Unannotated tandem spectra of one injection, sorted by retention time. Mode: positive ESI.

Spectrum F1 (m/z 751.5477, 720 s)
strong (>30%): 751.546
medium (5-30%): 694.546
weak (<5%): 337.272 676.525

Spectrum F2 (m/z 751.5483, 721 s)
strong (>30%): 751.547
medium (5-30%): 117.097 337.279 359.248
weak (<5%): 144.080 320.261 416.321

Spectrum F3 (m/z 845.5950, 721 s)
strong (>30%): 845.594
medium (5-30%): 227.201 228.204 841.645 842.652

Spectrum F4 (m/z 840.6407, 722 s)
strong (>30%): 227.201
medium (5-30%): 228.206 840.640
weak (<5%): 838.677

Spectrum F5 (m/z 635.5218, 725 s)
strong (>30%): 635.521
medium (5-30%): 101.071 323.253 335.257 336.261 337.271 632.491 633.513
weak (<5%): 165.170 264.268 271.219 337.239 339.289 495.454 615.509 618.637

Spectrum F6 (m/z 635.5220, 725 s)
strong (>30%): 635.522
medium (5-30%): 323.256 335.257 336.260
weak (<5%): 119.084 263.230 264.270 265.274 296.269 314.277 337.274 495.443 601.484 632.498 633.416 633.508

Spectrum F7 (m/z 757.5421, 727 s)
strong (>30%): 757.541
medium (5-30%): 227.202 228.203
weak (<5%): 184.074 337.280 339.301 753.593 754.587 755.525 755.592

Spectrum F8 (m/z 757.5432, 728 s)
strong (>30%): 757.542
medium (5-30%): 227.201 228.205 753.588
weak (<5%): 184.072 191.186 258.163 557.367 754.585

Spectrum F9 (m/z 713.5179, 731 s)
strong (>30%): 713.518
weak (<5%): 184.022 227.202 228.203 306.283 709.563 710.492 710.571

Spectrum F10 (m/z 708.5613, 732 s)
strong (>30%): 227.202 708.560
medium (5-30%): 228.205

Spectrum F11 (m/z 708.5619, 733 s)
strong (>30%): 227.202 708.562
medium (5-30%): 228.206

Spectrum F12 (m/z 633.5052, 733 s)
strong (>30%): 633.506
medium (5-30%): 147.120 323.255 333.241 469.354 631.487
weak (<5%): 124.088 125.098 279.229 335.206 630.495

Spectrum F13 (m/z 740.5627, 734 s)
strong (>30%): 740.565
medium (5-30%): 200.122 262.253 308.301 313.281 562.521 724.565 725.579
weak (<5%): 184.071 263.256 280.262 474.381 486.340 500.392 563.534 737.521 738.630

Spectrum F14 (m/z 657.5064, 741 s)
strong (>30%): 657.507
weak (<5%): 321.242 600.519 602.516 655.496

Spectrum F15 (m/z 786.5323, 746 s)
strong (>30%): 124.087
medium (5-30%): 123.092 125.088 184.071 207.131 663.448 664.460
weak (<5%): 495.261 604.503

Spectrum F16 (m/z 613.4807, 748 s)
strong (>30%): 613.480
medium (5-30%): 335.258 611.462 611.522

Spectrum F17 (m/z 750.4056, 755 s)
strong (>30%): 709.383 710.383 711.381
medium (5-30%): 339.286 398.268 695.549 696.550 707.961 709.515 712.382 713.384 747.483 750.411

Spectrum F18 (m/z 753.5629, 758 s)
strong (>30%): 709.378 710.382 711.381 712.380 753.562
medium (5-30%): 471.303 713.381 714.388
weak (<5%): 339.289 361.267 472.311 653.297 693.350 694.341 695.344 696.363 709.483 712.483 749.537 750.514

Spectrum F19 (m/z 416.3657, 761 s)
strong (>30%): 151.076 416.366
medium (5-30%): 122.072 150.067 152.079 153.054 176.083 177.092 191.106
weak (<5%): 162.068 163.076 192.112

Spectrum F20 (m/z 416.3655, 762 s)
strong (>30%): 151.076 416.365
medium (5-30%): 123.080 150.068 152.080 177.091 191.107
weak (<5%): 122.072 135.081 153.082 163.113 192.112 205.122

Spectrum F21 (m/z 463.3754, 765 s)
strong (>30%): 463.376
medium (5-30%): 319.262

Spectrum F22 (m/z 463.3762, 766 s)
strong (>30%): 463.377
weak (<5%): 319.264

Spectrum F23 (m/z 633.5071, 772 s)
strong (>30%): 633.507
medium (5-30%): 166.057 337.272 339.296 576.510 601.520 631.478
weak (<5%): 631.398

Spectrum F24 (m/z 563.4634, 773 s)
strong (>30%): 563.463
medium (5-30%): 264.263 335.257 336.257 560.377 561.330
weak (<5%): 560.517 561.444 561.492

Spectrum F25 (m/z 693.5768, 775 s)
strong (>30%): 101.071
medium (5-30%): 102.072 335.168 648.459 690.781 691.459
weak (<5%): 647.451

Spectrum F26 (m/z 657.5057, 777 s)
strong (>30%): 321.240 337.273 339.288 340.294 377.264 601.519 619.527 657.506
medium (5-30%): 338.269 357.188 378.270 602.513 603.533 620.530

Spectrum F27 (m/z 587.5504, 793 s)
strong (>30%): 587.549
weak (<5%): 586.437

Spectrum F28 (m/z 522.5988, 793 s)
strong (>30%): 522.598

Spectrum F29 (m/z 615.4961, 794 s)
strong (>30%): 613.482 615.498
medium (5-30%): 319.220 328.233 335.253 336.263
weak (<5%): 329.242

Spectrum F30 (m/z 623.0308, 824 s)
strong (>30%): 373.961 393.969 413.979 455.988 475.990 477.990 540.006 558.021 623.023

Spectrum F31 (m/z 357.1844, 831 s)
strong (>30%): 357.185
medium (5-30%): 145.007 159.024 163.015 173.040 176.998 191.013 205.024 243.117 295.147 297.164 299.177 300.175 325.154 355.169
weak (<5%): 168.981 187.051 199.053 201.068 215.059 219.040 227.082 229.100 287.899 355.291

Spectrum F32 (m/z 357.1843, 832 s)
strong (>30%): 357.184
medium (5-30%): 145.007 149.002 151.003 161.016 163.019 172.999 173.039 176.996 185.039 187.055 189.053 215.085 219.042 229.071 241.106 243.100 297.166 299.175 321.341 325.156 355.169
weak (<5%): 201.033 201.071 205.029 211.972 213.072 273.099

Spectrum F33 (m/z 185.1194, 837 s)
strong (>30%): 141.959 159.970
medium (5-30%): 97.969 98.960 100.956 112.956 113.964 114.957 115.965 116.973 118.942 118.967 131.972 133.960 136.953 142.960 143.959 148.962 160.972 161.970 162.900 163.966 163.989 175.105 177.980
weak (<5%): 130.967

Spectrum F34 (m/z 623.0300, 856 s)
strong (>30%): 287.945 292.924 311.950 353.959 393.974 413.976 477.987 540.005 558.019 623.032
medium (5-30%): 125.992 232.924 245.940 290.933 329.966 349.959 351.960 352.949 373.964 391.966 416.982 455.983 457.986 475.990 541.007

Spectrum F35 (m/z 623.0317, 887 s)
strong (>30%): 287.943 393.967 475.991 540.009 558.020 623.033
medium (5-30%): 267.948 268.990 289.941 290.933 291.934 309.948 329.958 331.952 337.213 351.005 352.946 371.977 395.965 413.974 415.968 455.986 477.994 478.983 602.019

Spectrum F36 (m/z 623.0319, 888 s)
strong (>30%): 289.943 331.956 393.967 413.977 415.967 475.993 477.990 540.005 558.021 623.031
medium (5-30%): 243.953 248.991 287.950 291.937 329.959 349.971 351.964 353.949 394.968 416.946 455.986 478.997 519.992

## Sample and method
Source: Homo sapiens
Mass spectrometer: maXis
Study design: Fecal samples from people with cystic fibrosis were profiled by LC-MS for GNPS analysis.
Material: feces
Clinical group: cystic fibrosis
Title: CF Fecal study
Keywords: cystic fibrosis, fecal
